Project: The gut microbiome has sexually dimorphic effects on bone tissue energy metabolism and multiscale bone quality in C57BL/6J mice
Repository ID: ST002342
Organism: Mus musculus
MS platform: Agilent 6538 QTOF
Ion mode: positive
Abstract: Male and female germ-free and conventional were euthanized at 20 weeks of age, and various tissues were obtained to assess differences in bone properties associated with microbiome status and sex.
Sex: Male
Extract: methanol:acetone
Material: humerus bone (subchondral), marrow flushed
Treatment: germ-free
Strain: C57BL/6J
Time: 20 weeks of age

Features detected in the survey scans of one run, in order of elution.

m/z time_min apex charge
172.861 10.13 1.7e3 -
124.276 10.13 9.6e2 -
108.957 10.16 5.2e3 -
161.101 10.16 1.7e3 -
301.134 10.16 1.6e3 -
236.851 10.16 1.5e3 -
193.972 10.16 1.2e3 -
214.136 10.18 2.4e3 -
152.901 10.18 2.3e3 -
522.777 10.18 2.2e3 -
128.960 10.18 2.0e3 -
162.123 10.18 1.6e3 -
220.875 10.18 1.4e3 -
241.882 10.20 1.2e3 -
160.947 10.20 1.0e3 -
243.936 10.22 1.3e3 -
217.097 10.25 3.7e3 -
158.946 10.27 1.4e3 -
200.852 10.29 2.2e3 -
124.218 10.32 1.0e3 -
193.928 10.34 1.7e3 -
124.268 10.34 9.2e2 -
217.103 10.36 4.0e3 -
220.880 10.36 1.3e3 -
126.965 10.38 3.1e3 -
141.933 10.38 1.9e3 -
220.932 10.38 1.4e3 -
124.175 10.38 1.3e3 -
324.886 10.38 1.1e3 -
120.964 10.41 3.9e3 -
139.121 10.41 1.7e3 -
100.928 10.43 2.6e3 -
173.076 10.43 1.1e3 -
124.183 10.43 1.0e3 -
128.948 10.45 2.5e3 -
113.935 10.45 2.0e3 -
102.088 10.45 1.3e3 -
161.101 10.45 1.1e3 -
124.229 10.45 9.0e2 -
120.903 10.47 1.7e3 -
110.970 10.47 1.3e3 -
305.154 10.50 2.4e3 -
139.100 10.50 2.1e3 -
295.188 10.50 1.6e3 -
144.923 10.50 1.4e3 -
140.915 10.52 1.9e3 -
116.947 10.52 1.5e3 -
123.054 10.54 1.8e3 -
132.075 10.54 1.1e3 -
116.928 10.56 1.2e3 -
217.097 10.59 3.5e3 -
109.073 10.59 1.6e3 -
124.163 10.59 1.4e3 -
231.900 10.61 2.8e3 -
241.877 10.61 2.2e3 -
262.918 10.61 2.2e3 -
285.271 10.61 1.7e3 -
555.798 10.63 2.1e3 -
236.851 10.63 1.4e3 -
178.884 10.63 1.2e3 -
174.874 10.63 1.1e3 -
161.977 10.66 1.9e3 -
226.152 10.66 1.4e3 -
111.940 10.68 3.5e3 -
139.104 10.68 2.2e3 -
126.961 10.70 2.9e3 -
213.886 10.70 2.1e3 -
139.117 10.70 1.6e3 -
353.263 10.72 1.7e3 -
175.118 10.72 1.3e3 -
301.134 10.72 1.2e3 -
102.007 10.72 8.9e2 -
124.253 10.72 7.5e2 -
141.957 10.75 3.0e3 -
157.891 10.75 1.4e3 -
134.891 10.79 1.9e3 -
220.875 10.79 1.5e3 -
1521.951 10.79 1.1e3 -
216.918 10.79 9.6e2 -
285.276 10.81 1.9e3 -
132.899 10.81 1.2e3 -
194.932 10.84 1.4e3 -
246.857 10.84 1.4e3 -
158.946 10.84 1.3e3 -
120.964 10.88 3.5e3 -
158.959 10.88 2.4e3 -
128.948 10.88 1.8e3 -
110.956 10.88 1.7e3 -
158.972 10.88 1.6e3 -
139.117 10.88 1.1e3 -
193.972 10.88 1.0e3 -
124.183 10.88 9.4e2 -
120.968 10.91 4.3e3 -
115.960 10.91 3.1e3 -
130.998 10.93 1.8e3 -
221.874 10.93 1.0e3 -
217.103 10.95 4.2e3 -
141.957 10.95 2.8e3 -
305.148 10.95 1.3e3 -
324.886 11.02 1.5e3 -
124.175 11.02 9.2e2 -
113.935 11.04 2.0e3 -
305.154 11.04 1.7e3 -
172.856 11.04 1.6e3 -
144.990 11.04 1.1e3 -
141.933 11.06 1.9e3 -
139.100 11.06 1.7e3 -
172.861 11.06 1.3e3 -
272.873 11.06 9.3e2 -
124.225 11.06 8.0e2 -
124.357 11.06 7.7e2 -
174.874 11.09 2.1e3 -
144.923 11.09 1.2e3 -
109.073 11.09 1.1e3 -
132.899 11.11 1.7e3 -
126.089 11.11 1.6e3 -
128.960 11.11 1.6e3 -
132.063 11.11 1.5e3 -
256.902 11.13 2.2e3 -
193.923 11.13 1.4e3 -
301.134 11.13 1.2e3 -
102.937 11.13 1.1e3 -
215.083 11.13 1.0e3 -
156.887 11.16 8.4e3 -
121.086 11.18 1.4e3 -
116.928 11.18 1.3e3 -
113.939 11.20 1.6e3 -
125.960 11.20 1.4e3 -
282.897 11.20 8.2e2 -
141.953 11.22 2.7e3 -
111.943 11.25 2.7e3 -
197.910 11.27 1.8e3 -
285.276 11.27 1.3e3 -
139.117 11.27 1.2e3 -
220.875 11.27 1.2e3 -
289.119 11.27 1.0e3 -
193.991 11.29 1.0e3 -
611.082 11.31 2.6e3 -
102.053 11.36 1.5e3 -
126.965 11.38 2.6e3 -
113.935 11.38 1.7e3 -
116.951 11.38 1.4e3 -
610.833 11.38 1.3e3 -
161.977 11.40 1.6e3 -
132.063 11.43 1.3e3 -
1521.949 11.43 7.9e2 -
198.125 11.45 1.0e3 -
120.964 11.47 3.3e3 -
126.997 11.47 2.0e3 -
267.113 11.50 9.7e2 -
110.056 11.50 9.1e2 -
139.117 11.52 1.7e3 -
226.152 11.52 1.3e3 -
1243.956 11.52 1.1e3 -
148.089 11.52 9.1e2 -
132.899 11.54 1.2e3 -
124.175 11.54 7.3e2 -
217.103 11.56 3.9e3 -
136.069 11.56 1.4e3 -
141.933 11.56 1.2e3 -
124.330 11.56 7.3e2 -
174.874 11.61 1.7e3 -
221.874 11.61 1.4e3 -
305.148 11.61 1.3e3 -
148.105 11.61 1.3e3 -
214.136 11.63 2.3e3 -
236.851 11.63 1.4e3 -
193.923 11.63 1.2e3 -
172.856 11.63 1.1e3 -
110.970 11.63 8.1e2 -
166.128 11.65 1.7e3 -
105.940 11.65 1.6e3 -
109.073 11.68 1.9e3 -
175.118 11.68 1.6e3 -
246.857 11.70 1.4e3 -
121.086 11.70 1.3e3 -
214.838 11.70 1.1e3 -
289.119 11.72 1.1e3 -
295.188 11.75 1.3e3 -
126.961 11.77 2.5e3 -
220.932 11.77 1.4e3 -
215.921 11.77 8.0e2 -
215.124 11.79 1.2e3 -
104.104 11.81 1.1e3 -
240.839 11.81 1.0e3 -
353.263 11.84 1.9e3 -
172.089 11.84 1.2e3 -
152.901 11.86 1.5e3 -
528.686 11.86 1.4e3 -
116.928 11.86 1.1e3 -
184.883 11.88 4.5e3 -
100.928 11.88 2.4e3 -
256.902 11.88 1.4e3 -
259.108 11.88 1.0e3 -
134.887 11.90 1.4e3 -
110.956 11.90 1.1e3 -
126.089 11.90 1.0e3 -
217.103 11.93 4.0e3 -
305.154 11.93 1.8e3 -
204.889 11.93 1.6e3 -
1559.908 11.93 1.4e3 -
102.937 11.93 1.3e3 -
285.276 11.95 1.9e3 -
166.128 11.95 1.6e3 -
139.117 11.95 1.2e3 -
124.959 11.97 5.1e3 -
288.918 11.97 1.9e3 -
220.932 11.97 1.5e3 -
305.148 11.97 1.4e3 -
231.905 12.00 3.0e3 -
245.095 12.00 1.4e3 -
158.972 12.00 1.2e3 -
124.163 12.00 1.1e3 -
110.945 12.02 2.1e3 -
141.957 12.02 2.1e3 -
226.152 12.02 1.4e3 -
537.688 12.02 1.1e3 -
265.881 12.02 1.1e3 -
160.176 12.02 9.2e2 -
102.127 12.04 1.4e3 -
131.999 12.06 1.7e3 -
157.886 12.06 1.4e3 -
128.960 12.06 1.4e3 -
174.874 12.06 1.3e3 -
217.097 12.09 4.1e3 -
110.067 12.09 3.0e3 -
124.175 12.11 7.6e2 -
175.118 12.13 1.4e3 -
158.066 12.13 1.1e3 -
546.295 12.15 1.7e3 -
301.134 12.15 1.4e3 -
259.108 12.20 1.0e3 -
1243.957 12.22 9.5e2 -
305.148 12.24 1.7e3 -
262.918 12.27 1.5e3 -
688.130 12.27 1.4e3 -
124.160 12.27 9.9e2 -
554.896 12.29 1.3e3 -
116.928 12.31 1.9e3 -
246.857 12.31 1.3e3 -
686.889 12.31 1.1e3 -
162.123 12.34 1.3e3 -
555.101 12.34 1.3e3 -
139.117 12.34 1.1e3 -
123.154 12.34 1.1e3 -
126.089 12.36 9.2e2 -
201.883 12.38 1.5e3 -
175.915 12.38 1.1e3 -
120.964 12.40 3.0e3 -
226.948 12.40 2.8e3 -
130.155 12.40 2.0e3 -
126.965 12.40 1.9e3 -
197.910 12.40 1.4e3 -
220.927 12.40 1.0e3 -
563.903 12.43 2.5e3 -
215.119 12.43 1.7e3 -
157.886 12.43 1.2e3 -
305.154 12.45 1.9e3 -
136.061 12.45 1.6e3 -
121.086 12.45 1.3e3 -
110.974 12.47 1.2e3 -
102.053 12.49 1.1e3 -
214.136 12.52 2.0e3 -
285.276 12.54 1.9e3 -
102.940 12.54 1.3e3 -
126.997 12.54 1.2e3 -
174.874 12.54 1.1e3 -
161.106 12.56 1.1e3 -
148.906 12.56 1.1e3 -
226.152 12.56 1.0e3 -
161.977 12.59 1.5e3 -
160.176 12.59 1.4e3 -
146.077 12.59 8.7e2 -
217.097 12.61 3.4e3 -
213.886 12.61 1.6e3 -
113.939 12.61 1.4e3 -
134.891 12.61 8.2e2 -
245.095 12.63 1.3e3 -
256.902 12.63 1.2e3 -
381.291 12.63 7.0e2 -
148.110 12.65 2.4e3 -
581.715 12.65 1.7e3 -
581.312 12.65 1.4e3 -
132.063 12.65 1.4e3 -
192.937 12.65 9.1e2 -
1243.953 12.68 1.0e3 -
141.953 12.70 2.4e3 -
130.155 12.70 2.1e3 -
100.074 12.70 1.1e3 -
193.923 12.70 9.2e2 -
291.187 12.70 7.5e2 -
132.099 12.72 1.8e3 -
126.124 12.74 1.8e3 -
148.093 12.74 8.8e2 -
132.899 12.77 1.6e3 -
267.113 12.77 1.4e3 -
126.089 12.77 9.6e2 -
123.054 12.79 2.0e3 -
353.256 12.79 1.8e3 -
243.936 12.79 1.3e3 -
121.086 12.79 1.3e3 -
100.928 12.81 1.6e3 -
241.877 12.81 1.3e3 -
114.951 12.84 2.0e3 -
105.940 12.84 1.9e3 -
100.939 12.84 1.3e3 -
226.152 12.84 1.3e3 -
220.880 12.84 1.0e3 -
141.953 12.86 2.6e3 -
285.271 12.86 2.2e3 -
148.110 12.86 2.2e3 -
239.234 12.86 1.2e3 -
301.134 12.88 1.8e3 -
295.188 12.88 1.4e3 -
162.123 12.90 1.8e3 -
212.135 12.90 1.1e3 -
161.101 12.93 1.2e3 -
102.127 12.95 2.2e3 -
599.327 12.95 1.8e3 -
297.164 12.95 1.3e3 -
122.946 12.95 1.3e3 -
148.906 12.95 1.1e3 -
215.124 12.97 1.3e3 -
166.936 12.97 1.2e3 -
236.851 12.99 1.1e3 -
124.986 12.99 9.4e2 -
221.874 12.99 8.0e2 -
114.955 13.02 2.1e3 -
166.128 13.02 1.6e3 -
193.972 13.02 1.2e3 -
158.972 13.02 1.2e3 -
126.997 13.02 1.1e3 -
607.931 13.06 2.8e3 -
607.734 13.06 1.8e3 -
215.119 13.06 1.2e3 -
140.915 13.06 1.2e3 -
139.104 13.11 1.5e3 -
197.910 13.11 1.3e3 -
132.063 13.11 1.1e3 -
319.219 13.11 9.0e2 -
126.961 13.13 2.1e3 -
126.965 13.15 1.9e3 -
100.928 13.15 1.8e3 -
141.953 13.18 2.8e3 -
116.928 13.18 1.4e3 -
517.780 13.18 1.4e3 -
174.874 13.18 1.0e3 -
226.901 13.18 7.6e2 -
616.942 13.20 2.3e3 -
285.276 13.20 2.0e3 -
226.152 13.22 1.7e3 -
204.884 13.22 1.5e3 -
616.735 13.24 2.2e3 -
102.127 13.24 1.5e3 -
102.053 13.24 1.5e3 -
128.948 13.24 1.4e3 -
158.972 13.24 1.3e3 -
113.935 13.27 1.3e3 -
198.125 13.27 1.1e3 -
305.154 13.29 1.8e3 -
136.069 13.29 1.5e3 -
120.078 13.29 1.5e3 -
100.939 13.29 1.3e3 -
1521.952 13.29 9.4e2 -
198.909 13.29 8.4e2 -
217.097 13.31 4.4e3 -
289.119 13.31 1.1e3 -
179.904 13.31 7.8e2 -
625.741 13.36 1.9e3 -
138.994 13.40 8.8e2 -
215.119 13.43 1.3e3 -
114.088 13.43 1.1e3 -
285.271 13.45 2.4e3 -
105.940 13.45 1.9e3 -
99.998 13.45 1.0e3 -
244.915 13.47 1.8e3 -
142.945 13.47 9.7e2 -
102.088 13.47 9.6e2 -
634.550 13.49 1.7e3 -
126.961 13.49 1.6e3 -
305.148 13.49 1.5e3 -
220.932 13.49 1.4e3 -
353.256 13.52 1.2e3 -
239.234 13.52 1.0e3 -
102.123 13.54 1.7e3 -
217.103 13.56 4.0e3 -
212.140 13.56 1.3e3 -
134.887 13.56 1.0e3 -
215.083 13.56 1.0e3 -
204.884 13.56 9.8e2 -
214.136 13.58 1.7e3 -
132.063 13.58 1.7e3 -
102.937 13.58 1.2e3 -
294.896 13.58 9.7e2 -
114.955 13.63 2.1e3 -
1521.951 13.63 1.2e3 -
116.973 13.63 1.2e3 -
198.125 13.63 1.2e3 -
137.958 13.68 2.6e3 -
126.965 13.68 2.0e3 -
